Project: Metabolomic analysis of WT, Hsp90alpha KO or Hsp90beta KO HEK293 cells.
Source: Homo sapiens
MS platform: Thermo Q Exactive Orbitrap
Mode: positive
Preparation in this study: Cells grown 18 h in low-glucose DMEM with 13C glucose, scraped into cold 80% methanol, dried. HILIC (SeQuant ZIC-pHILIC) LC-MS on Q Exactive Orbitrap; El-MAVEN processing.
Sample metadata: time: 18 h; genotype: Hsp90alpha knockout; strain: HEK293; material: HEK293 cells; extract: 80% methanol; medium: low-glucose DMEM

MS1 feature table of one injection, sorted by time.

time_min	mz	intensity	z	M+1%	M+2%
11.91	135.101	3.1e4	-	-	-
11.93	223.090	2.1e5	-	-	-
11.93	437.120	8.2e4	-	-	-
11.93	156.102	4.4e4	-	-	-
11.93	140.082	4.0e4	-	-	-
11.93	758.221	3.7e4	-	-	-
11.95	445.060	3.4e5	-	-	-
11.95	519.127	3.1e5	1	21	-
11.95	198.037	2.5e5	-	-	-
11.95	187.071	2.3e5	-	-	-
11.95	309.165	1.5e5	-	-	-
11.95	152.082	5.1e4	-	-	-
11.95	756.180	4.8e4	-	-	-
11.95	267.097	4.5e4	-	-	-
11.95	247.166	4.4e4	-	-	-
11.95	228.097	4.0e4	-	-	-
11.95	175.777	3.9e4	-	-	-
11.97	856.181	3.5e5	1	31	-
11.97	750.663	1.7e5	2	58	-
11.97	961.698	9.3e4	-	-	-
11.97	261.119	9.1e4	-	-	-
11.97	730.161	8.1e4	-	-	-
11.97	756.139	7.6e4	-	-	-
11.97	359.096	7.0e4	-	-	-
11.97	409.073	6.7e4	-	-	-
11.97	249.098	6.6e4	-	-	-
11.97	856.681	6.6e4	2	166	-
11.97	967.172	5.9e4	-	-	-
11.97	186.034	5.6e4	-	-	-
11.97	297.175	5.4e4	-	-	-
11.97	511.180	4.9e4	-	-	-
11.97	138.066	4.7e4	-	-	-
11.99	745.147	3.2e5	2	45	-
11.99	850.665	3.1e5	2	58	-
11.99	223.091	2.8e5	-	-	-
11.99	656.096	2.7e5	-	-	-
11.99	639.630	2.3e5	-	-	-
11.99	220.083	1.9e5	-	-	-
11.99	867.131	1.0e5	-	-	-
11.99	387.066	7.1e4	-	-	-
